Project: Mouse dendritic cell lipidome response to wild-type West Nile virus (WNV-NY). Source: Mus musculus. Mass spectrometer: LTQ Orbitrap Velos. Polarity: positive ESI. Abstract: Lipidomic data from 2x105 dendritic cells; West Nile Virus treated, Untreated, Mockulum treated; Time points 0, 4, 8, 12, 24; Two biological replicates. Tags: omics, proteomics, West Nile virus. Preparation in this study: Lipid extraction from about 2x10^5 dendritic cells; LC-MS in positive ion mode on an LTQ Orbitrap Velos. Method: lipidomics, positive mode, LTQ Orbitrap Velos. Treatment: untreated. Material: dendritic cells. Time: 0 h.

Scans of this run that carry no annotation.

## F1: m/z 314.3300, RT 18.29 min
strong (>30%): 142.100 143.077 172.160 173.137 296.186
medium (5-30%): 202.205 241.175 268.211 269.242 278.222 279.195 297.190
weak (<5%): 129.090 130.049 131.138 154.015 173.937 183.160 185.153 198.190 214.091 222.194 224.238 225.166 242.160 244.209 254.180 256.085 258.985 272.113

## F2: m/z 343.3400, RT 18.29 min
strong (>30%): 199.136 217.145 229.114 253.181 271.193 313.006 325.044 325.220
medium (5-30%): 107.856 117.105 124.890 135.115 169.077 185.161 247.125 254.251

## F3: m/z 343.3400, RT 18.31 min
strong (>30%): 271.226 280.272 298.251 325.239
medium (5-30%): 163.173 243.005 283.267 287.312 299.149 301.250 311.242 313.012 315.181
weak (<5%): 119.099 121.068 175.229 181.096 187.075 191.795 202.040 208.199 217.252 223.095 231.149 241.181 253.175 254.269 255.319 273.032 279.242 281.263 286.309 300.353 307.217 308.308 323.019

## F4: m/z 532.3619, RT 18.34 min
strong (>30%): 375.177 431.240 487.303
medium (5-30%): 376.180 432.244 488.306 532.362
weak (<5%): 319.113

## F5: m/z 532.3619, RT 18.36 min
strong (>30%): 431.399 487.386 488.203
medium (5-30%): 432.343
weak (<5%): 375.357

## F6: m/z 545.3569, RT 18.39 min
strong (>30%): 514.902 527.465 528.407 529.300 536.738
medium (5-30%): 165.171 174.129 186.223 202.141 266.123 313.277 316.112 318.104 371.765 398.373 433.180 460.269 463.152 464.366 485.295 486.349 487.210 488.415 489.151 500.390 502.292 503.226 507.451 508.503 509.371 510.435 513.334 525.376 526.356 535.853 537.440

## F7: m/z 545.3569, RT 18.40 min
strong (>30%): 488.262 489.269 527.431 528.481 529.249
medium (5-30%): 119.089 209.975 275.309 309.227 329.097 349.138 364.174 392.444 412.044 428.273 431.380 435.473 438.275 444.415 447.511 465.249 471.341 472.436 475.276 481.335 487.327 499.279 500.504 503.210 506.842 509.533 510.511 517.294 530.424 536.638 543.137

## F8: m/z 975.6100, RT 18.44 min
strong (>30%): 375.138 376.172 431.207 432.256 487.331 488.307 489.307
medium (5-30%): 263.038 319.182 320.194 377.167 433.235
weak (<5%): 264.038

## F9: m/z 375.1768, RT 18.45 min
strong (>30%): 263.050 319.113 375.176

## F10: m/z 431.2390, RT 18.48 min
strong (>30%): 319.112 375.176
medium (5-30%): 263.049

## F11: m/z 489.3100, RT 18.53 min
strong (>30%): 432.244 433.240
medium (5-30%): 376.171 377.178
weak (<5%): 431.280

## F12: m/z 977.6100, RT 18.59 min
strong (>30%): 375.157 376.179 377.174 432.261 433.197 434.242 488.365 489.294 490.308
medium (5-30%): 264.070 319.178 320.067 321.078 378.231 379.260 431.281 435.226 487.302 491.345 921.568
weak (<5%): 263.059 265.109 322.236

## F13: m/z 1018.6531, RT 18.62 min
strong (>30%): 531.299 532.368
medium (5-30%): 534.451
weak (<5%): 1001.849

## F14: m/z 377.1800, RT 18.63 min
strong (>30%): 265.055 320.116 321.119 377.182
medium (5-30%): 263.049 264.053
weak (<5%): 319.113

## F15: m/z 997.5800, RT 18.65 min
strong (>30%): 509.321 510.330 511.299
weak (<5%): 512.173 941.529

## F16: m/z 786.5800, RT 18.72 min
strong (>30%): 282.282 359.126 375.155 375.182 431.250
medium (5-30%): 137.104 164.021 167.847 210.080 625.427 638.636 776.408

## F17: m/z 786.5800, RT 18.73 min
strong (>30%): 282.289 298.273 299.254 300.259
medium (5-30%): 301.164 431.274 487.395 768.605
weak (<5%): 245.192 263.234 264.323 265.213 281.216 432.312 488.412 489.456 769.620 778.177

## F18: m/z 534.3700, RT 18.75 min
strong (>30%): 488.324 489.288
medium (5-30%): 431.229 432.260 433.243 487.440

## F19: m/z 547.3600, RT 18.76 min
strong (>30%): 118.936 298.249 308.731 319.108 332.141 348.868 375.182 393.901 399.885 416.715 431.237 432.242 466.116 498.218 542.992

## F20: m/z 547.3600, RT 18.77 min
strong (>30%): 487.285 488.263
weak (<5%): 432.334 491.079 505.061 529.486 530.342 538.984

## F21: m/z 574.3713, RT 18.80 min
strong (>30%): 375.175 431.238
medium (5-30%): 95.086 158.119 487.301
weak (<5%): 101.113 132.093 141.093 149.158 157.189 315.816 376.160 504.334 514.890 548.643

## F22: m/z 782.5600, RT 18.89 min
strong (>30%): 296.218 712.510
medium (5-30%): 196.152 278.249 279.289 366.285 487.288 489.341 537.914 655.628 709.394 710.999 765.690
weak (<5%): 223.930 238.256 251.007 266.290 375.312 390.263 432.335 471.040 488.394 495.297 509.564 523.619 558.349 565.236 597.555 613.264 639.541 723.508 727.272 751.373 753.552 754.357 764.591

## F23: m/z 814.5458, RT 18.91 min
strong (>30%): 487.387 489.389 503.222 629.689 797.440
medium (5-30%): 184.149 261.211 263.230 290.142 292.327 308.320 326.217 327.321 328.396 377.389 394.323 432.448 433.223 447.429 479.391 488.342 490.360 504.280 511.310 513.439 523.655 570.716 657.424 702.417 767.447 769.569 770.788 772.095 778.801 779.932 782.665

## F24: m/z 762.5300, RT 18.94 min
strong (>30%): 375.175 431.238
medium (5-30%): 316.314 319.113
weak (<5%): 184.075 259.207 276.236 314.307 315.313 487.302

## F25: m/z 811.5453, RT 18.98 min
strong (>30%): 375.176 431.239
medium (5-30%): 319.111 487.301
weak (<5%): 376.162

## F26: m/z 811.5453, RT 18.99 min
strong (>30%): 431.264 487.298
medium (5-30%): 290.192 325.245 375.188
weak (<5%): 262.193 294.254 307.226 488.092

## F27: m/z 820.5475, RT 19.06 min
strong (>30%): 375.176 431.239
medium (5-30%): 263.240 280.267 319.113 487.301
weak (<5%): 245.229 316.242

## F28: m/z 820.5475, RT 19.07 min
strong (>30%): 280.229 334.201 487.289
medium (5-30%): 245.149 263.178 316.206 375.230 431.215

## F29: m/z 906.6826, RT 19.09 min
strong (>30%): 889.854
medium (5-30%): 233.207 291.288 349.264 407.382 465.372 523.470 581.532 639.496 889.200
weak (<5%): 289.200 599.477 657.617 697.430 715.511 831.855 871.808

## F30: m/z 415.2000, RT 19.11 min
strong (>30%): 359.241 397.384
medium (5-30%): 369.333
weak (<5%): 301.287 315.269 341.327 345.389 355.255 360.210 361.348 370.438 377.695 379.363 383.242 384.195 396.301 398.387

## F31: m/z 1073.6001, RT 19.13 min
strong (>30%): 587.391
medium (5-30%): 509.357 510.084 537.339 764.766 775.238 969.538 1015.574 1055.294
weak (<5%): 588.719

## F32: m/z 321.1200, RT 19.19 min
strong (>30%): 264.053 265.055 321.118
weak (<5%): 263.050

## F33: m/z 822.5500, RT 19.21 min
strong (>30%): 375.176 431.240
medium (5-30%): 263.238 280.267 319.112 376.180 377.181 432.244 487.301
weak (<5%): 93.087 143.965 155.038 156.103 164.096 205.921 231.249 401.461 433.247 493.777 545.854 791.558

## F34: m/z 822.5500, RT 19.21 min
strong (>30%): 280.294 336.274 487.343
medium (5-30%): 263.234 281.266 318.294 334.265 335.315 375.305 431.261 432.280 488.395 489.435
weak (<5%): 246.260 282.277 298.238 317.308 433.439 549.573

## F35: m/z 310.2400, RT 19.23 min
strong (>30%): 181.083 237.002 293.301
medium (5-30%): 275.250 278.181
weak (<5%): 156.125 180.181 208.959 226.236 256.188 264.270 274.184 282.260

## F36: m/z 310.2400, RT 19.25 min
strong (>30%): 181.029 237.054 292.344 293.205
medium (5-30%): 275.253 278.205
weak (<5%): 156.066 254.204 256.158 257.279 276.141

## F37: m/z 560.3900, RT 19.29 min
strong (>30%): 375.173 431.238 487.303
weak (<5%): 106.854 112.005 115.024 127.879 184.204 214.827 316.308 316.323 321.814 376.168 440.286 504.327 505.770

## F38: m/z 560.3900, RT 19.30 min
strong (>30%): 487.298
medium (5-30%): 431.238 543.437
weak (<5%): 542.710

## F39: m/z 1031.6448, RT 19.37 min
strong (>30%): 975.453
medium (5-30%): 166.916 351.356 478.540 504.720 507.255 526.331 745.103 785.683 881.275 919.387
weak (<5%): 121.014 156.014 156.143 312.973 383.470

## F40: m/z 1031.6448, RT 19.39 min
strong (>30%): 975.511
medium (5-30%): 529.107 919.436 976.654 1014.765
weak (<5%): 920.313 1013.758 1015.567
